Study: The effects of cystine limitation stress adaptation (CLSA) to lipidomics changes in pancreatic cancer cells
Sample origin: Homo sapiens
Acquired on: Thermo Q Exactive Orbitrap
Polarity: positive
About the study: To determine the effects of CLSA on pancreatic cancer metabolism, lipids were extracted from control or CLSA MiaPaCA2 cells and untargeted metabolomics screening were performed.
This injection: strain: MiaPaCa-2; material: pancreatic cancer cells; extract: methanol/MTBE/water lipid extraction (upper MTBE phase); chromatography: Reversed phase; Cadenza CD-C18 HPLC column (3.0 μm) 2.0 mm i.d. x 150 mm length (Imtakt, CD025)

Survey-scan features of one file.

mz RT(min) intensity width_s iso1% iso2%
494.5659 17.48 2.7e6 9 - -
327.0082 17.48 7.5e5 57 - -
364.2567 17.48 7.4e5 19 - -
141.0910 17.48 4.4e5 24 - -
928.5910 17.53 4.0e6 22 58 22
859.5325 17.53 1.7e6 9 - -
428.3080 17.59 5.1e6 9 - -
736.5851 17.59 2.5e6 9 - -
390.2851 17.59 1.2e6 14 - -
302.1963 17.59 1.0e6 25 - -
280.1755 17.59 3.8e5 37 - -
740.5589 17.62 5.5e6 11 47 -
810.5284 17.62 5.2e6 14 50 -
760.5125 17.62 5.2e6 12 40 -
836.5434 17.62 5.0e6 11 56 -
784.5148 17.62 2.1e6 10 - -
184.0732 17.62 9.6e5 22 - -
390.2122 17.62 3.9e5 40 - -
722.5124 17.68 2.6e6 28 42 -
848.6085 17.68 2.0e6 10 55 -
790.5383 17.71 3.7e6 12 - -
691.5459 17.71 2.1e6 31 - -
714.5421 17.71 1.9e6 24 42 -
742.5307 17.71 1.3e6 21 - -
715.5754 17.76 3.5e6 9 - -
854.5678 17.76 3.2e6 13 35 -
703.5750 17.76 1.4e6 14 - -
171.1492 17.76 1.0e6 17 - -
208.1447 17.76 8.8e5 11 - -
420.3320 17.76 4.5e5 36 - -
272.1493 17.76 4.2e5 31 - -
752.5587 17.78 2.9e6 16 - -
738.5309 17.78 2.0e6 8 - -
402.2491 17.78 4.3e5 25 - -
830.5644 17.83 1.5e6 16 - -
907.6906 17.83 1.2e6 10 - -
828.5507 17.85 3.4e6 14 44 -
790.5739 17.85 2.9e6 11 56 -
201.6407 17.85 2.0e6 10 - -
747.5631 17.85 1.6e6 12 - -
864.6220 17.85 5.1e5 14 - -
546.4884 17.85 3.9e5 19 - -
271.1539 17.85 3.8e5 23 - -
804.5906 17.90 4.8e6 10 - -
690.5427 17.90 4.8e6 25 - -
741.5263 17.90 4.2e6 22 - -
786.5275 17.95 4.0e6 16 50 -
778.5376 17.95 1.8e6 15 - -
302.2328 17.95 8.3e5 34 - -
194.1541 17.95 6.8e5 12 - -
304.2481 17.95 5.7e5 18 - -
760.5119 17.99 5.5e6 15 46 -
716.5586 17.99 5.3e6 15 46 -
778.5747 17.99 4.9e6 15 53 -
742.5744 17.99 3.0e6 18 38 -
406.2800 17.99 2.1e6 15 - -
390.2851 17.99 1.6e6 20 - -
262.1649 17.99 1.3e6 20 - -
360.2380 17.99 1.2e6 25 - -
344.2430 17.99 1.2e6 15 - -
288.1806 17.99 1.0e6 38 - -
702.5424 17.99 9.1e5 25 - -
320.2068 17.99 8.9e5 15 - -
266.1599 17.99 8.8e5 22 - -
209.2013 17.99 8.7e5 20 - -
330.2276 17.99 8.6e5 22 - -
246.1337 17.99 7.7e5 20 - -
183.1017 17.99 7.4e5 20 - -
244.1908 17.99 7.4e5 12 - -
230.2116 17.99 6.4e5 17 - -
181.1700 17.99 6.1e5 12 - -
450.2698 17.99 5.0e5 15 - -
274.2013 17.99 4.8e5 15 - -
360.2745 17.99 4.8e5 12 - -
335.1893 17.99 4.7e5 12 - -
276.1805 17.99 4.6e5 12 - -
153.0910 17.99 4.6e5 34 - -
434.2386 17.99 4.6e5 12 - -
316.2485 17.99 4.5e5 12 - -
418.2800 18.04 2.9e6 18 28 -
153.1387 18.04 1.9e6 18 - -
462.3062 18.04 1.9e6 18 - -
404.2645 18.04 1.8e6 25 - -
432.2958 18.04 1.5e6 20 - -
388.2694 18.04 1.5e6 15 - -
446.3114 18.04 1.4e6 18 - -
402.2850 18.04 1.4e6 15 - -
350.2538 18.04 1.2e6 15 - -
390.2485 18.04 1.1e6 12 - -
364.2329 18.04 1.1e6 20 - -
376.2693 18.04 1.1e6 12 - -
318.2276 18.04 1.1e6 12 - -
348.2381 18.04 1.1e6 15 - -
332.2430 18.04 1.0e6 12 - -
378.2487 18.04 1.0e6 12 - -
288.2170 18.04 1.0e6 37 - -
434.2751 18.04 1.0e6 12 - -
392.2645 18.04 9.7e5 15 - -
476.3223 18.04 8.0e5 18 - -
492.3172 18.04 8.0e5 12 - -
